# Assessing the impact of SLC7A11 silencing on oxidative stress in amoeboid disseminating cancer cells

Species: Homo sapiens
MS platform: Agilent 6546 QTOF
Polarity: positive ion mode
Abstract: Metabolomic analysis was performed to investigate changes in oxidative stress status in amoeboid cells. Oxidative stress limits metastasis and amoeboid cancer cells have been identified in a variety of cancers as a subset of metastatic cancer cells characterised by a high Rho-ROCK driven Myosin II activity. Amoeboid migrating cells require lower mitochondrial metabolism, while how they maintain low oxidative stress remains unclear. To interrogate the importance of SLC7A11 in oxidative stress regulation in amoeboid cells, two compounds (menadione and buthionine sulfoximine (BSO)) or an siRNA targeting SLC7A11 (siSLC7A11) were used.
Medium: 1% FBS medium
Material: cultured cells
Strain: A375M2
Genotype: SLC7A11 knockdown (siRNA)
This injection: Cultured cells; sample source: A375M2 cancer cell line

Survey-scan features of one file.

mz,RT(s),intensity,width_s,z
532.437,9,1.5e5,4,1
515.411,9,5.9e4,4,1
576.463,9,3.7e4,4,1
118.086,10,2.9e4,3,-
555.366,11,4.3e4,4,1
553.366,12,2.6e5,8,-
198.939,12,8.4e4,5,1
339.371,12,3.5e4,6,1
344.874,12,3.2e4,5,-
140.917,13,4.1e4,5,-
143.996,13,3.5e4,6,-
110.008,13,3.1e4,8,1
136.930,15,2.9e4,7,-
298.869,18,4.0e4,11,1
126.127,18,3.0e4,8,1
102.925,21,4.9e4,21,-
236.899,22,4.1e4,13,-
116.941,22,3.9e4,22,-
118.920,23,1.0e5,149,-
428.827,24,4.1e4,13,-
214.917,26,2.3e5,25,-
124.086,26,3.4e4,16,-
196.907,28,1.6e5,144,-
374.904,37,4.7e4,12,-
374.915,38,4.2e4,10,-
376.892,40,4.9e4,50,-
176.970,41,3.4e5,43,-
352.933,41,5.5e4,36,-
552.855,41,4.5e4,31,1
742.806,41,2.9e4,40,-
566.843,44,9.5e4,51,1
374.905,44,4.9e4,64,-
176.979,44,3.1e4,50,-
198.952,45,1.3e5,57,-
158.960,46,3.3e5,51,-
140.949,46,4.7e4,57,-
550.872,47,2.9e4,45,-
390.880,54,1.6e5,93,1
922.004,59,3.8e4,80,-
220.934,79,3.3e4,123,-
121.050,88,4.2e4,110,-
412.860,94,4.2e4,111,-
236.899,147,4.4e4,79,-
428.827,148,3.9e4,94,1
198.940,164,1.4e5,13,1
239.966,164,6.3e4,13,1
146.164,165,1.0e5,17,1
266.914,167,8.0e4,12,1
102.942,168,4.3e4,14,1
180.929,170,9.0e4,13,1
110.958,170,5.8e4,12,-
110.008,171,1.0e5,12,-
108.962,171,3.8e4,10,-
184.959,171,3.5e4,11,1
182.962,172,1.3e5,11,-
183.963,172,3.9e4,10,-
406.947,175,3.4e4,3,-
129.138,176,7.5e5,5,1
112.111,176,5.1e5,6,1
203.222,176,2.4e5,5,1
286.880,178,3.0e4,5,-
226.950,179,1.2e5,5,-
430.912,179,3.4e4,5,-
242.924,179,3.0e4,5,-
164.929,181,6.8e4,5,-
186.911,181,6.7e4,4,-
254.898,181,2.9e4,4,-
280.091,192,1.3e5,5,1
221.017,192,6.3e4,5,1
537.193,192,4.3e4,4,1
191.039,192,4.1e4,5,1
258.109,193,6.1e5,6,1
104.106,193,4.7e5,9,1
184.072,193,1.5e5,11,1
124.999,193,9.3e4,11,-
166.062,193,3.5e4,9,1
214.005,196,6.8e4,8,1
192.024,196,4.9e4,6,1
203.052,197,3.0e4,8,1
164.929,198,3.1e4,14,-
118.086,199,7.9e4,6,1
652.049,199,2.9e4,6,1
137.070,201,6.8e5,6,1
162.112,202,7.9e5,6,1
103.038,202,1.4e5,6,1
102.091,202,1.1e5,6,1
354.076,203,6.8e4,6,1
332.094,204,1.4e5,6,1
314.083,204,5.3e4,5,1
274.091,204,3.2e4,6,1
292.101,204,2.8e4,5,1
508.001,205,2.1e5,5,1
122.071,205,1.9e5,5,1
144.047,205,7.2e4,5,1
136.061,205,3.9e4,5,-
529.983,206,1.9e5,6,1
551.964,206,1.1e5,7,1
573.946,207,4.9e4,8,1
132.076,208,1.0e6,5,1
114.066,208,5.3e4,7,1
154.058,209,4.6e4,4,-
136.048,209,3.9e4,4,-
263.145,209,2.9e4,5,-
116.070,210,3.8e4,5,-
146.117,211,5.9e4,5,1
567.959,211,3.5e4,10,1
471.999,211,3.2e4,6,1
428.035,212,6.5e4,5,1
112.050,212,6.4e4,5,-
450.016,212,6.1e4,5,1
346.039,212,4.7e4,5,1
545.977,212,3.2e4,8,1
664.114,213,3.4e5,5,1
686.095,213,1.4e5,4,1
136.061,213,9.9e4,6,-
197.127,213,8.8e4,8,1
564.048,213,7.9e4,5,1
123.055,213,7.5e4,4,1
586.030,213,5.4e4,6,1
484.274,213,4.9e4,6,1
542.066,213,4.5e4,5,1
160.133,213,4.1e4,5,1
348.069,213,4.0e4,5,1
369.248,213,3.4e4,5,-
708.077,213,3.2e4,6,1
204.122,214,3.3e5,5,1
271.212,214,2.4e5,9,1
396.259,214,1.8e5,5,1
328.269,214,1.2e5,6,1
254.185,214,1.2e5,8,1
144.101,214,7.5e4,6,1
340.269,214,5.3e4,5,1
209.127,214,4.9e4,5,1
145.049,214,4.6e4,5,-
129.138,214,4.5e4,7,1
465.317,214,4.3e4,5,1
272.159,214,4.2e4,6,1
524.190,214,3.6e4,6,1
112.111,214,3.5e4,9,1
169.096,214,3.5e4,5,-
283.211,215,1.1e5,6,1
453.317,215,7.6e4,5,1
152.070,217,4.3e5,6,1
134.059,217,2.9e5,6,1
124.075,217,1.4e5,6,1
106.064,217,3.8e4,5,-
241.153,218,5.0e4,9,1
170.080,218,4.4e4,6,1
300.165,221,3.2e5,7,1
195.112,221,4.5e4,7,1
130.049,221,4.4e4,8,1
242.916,221,4.2e4,35,-
363.091,224,3.1e4,7,1
220.934,228,4.8e4,70,-
118.086,229,4.0e4,10,1
198.036,231,4.7e4,13,1
118.920,238,4.6e4,32,-
236.899,238,2.9e4,30,-
330.927,252,5.7e4,12,1
154.964,253,8.5e4,6,1
198.036,253,6.2e4,6,-
110.975,253,5.7e4,9,1
270.975,253,4.4e4,6,1
152.070,254,3.1e5,5,1
133.031,254,1.5e5,5,1
134.059,254,1.5e5,5,1
104.052,254,1.3e5,4,1
150.057,254,1.3e5,4,-
215.015,254,8.0e4,5,1
198.952,254,7.6e4,78,-
123.055,254,7.4e4,5,1
102.054,254,6.8e4,5,-
124.075,254,6.6e4,5,1
170.080,254,5.6e4,5,1
204.122,254,5.2e4,5,1
406.943,254,4.4e4,6,1
169.096,254,3.3e4,6,1
236.997,254,3.3e4,6,-
346.990,254,3.3e4,5,1
186.021,255,3.3e4,6,1
241.153,255,2.9e4,6,1
300.165,256,1.6e5,25,1
273.050,256,1.3e5,13,1
295.032,256,8.6e4,13,1
152.036,256,3.2e4,12,1
251.068,257,9.0e4,14,1
289.015,257,7.5e4,18,1
464.978,257,4.3e4,13,1
130.049,259,8.0e4,9,1
201.086,260,5.2e4,13,1
155.081,261,4.7e5,17,1
126.054,261,2.1e5,22,1
113.070,261,5.8e4,19,-
343.959,261,3.4e4,8,1
223.068,263,5.4e4,19,1
344.057,264,1.2e5,18,1
171.112,265,7.0e4,21,-
412.861,284,3.0e4,229,-
185.091,301,7.3e4,44,-
182.080,309,5.7e4,30,-
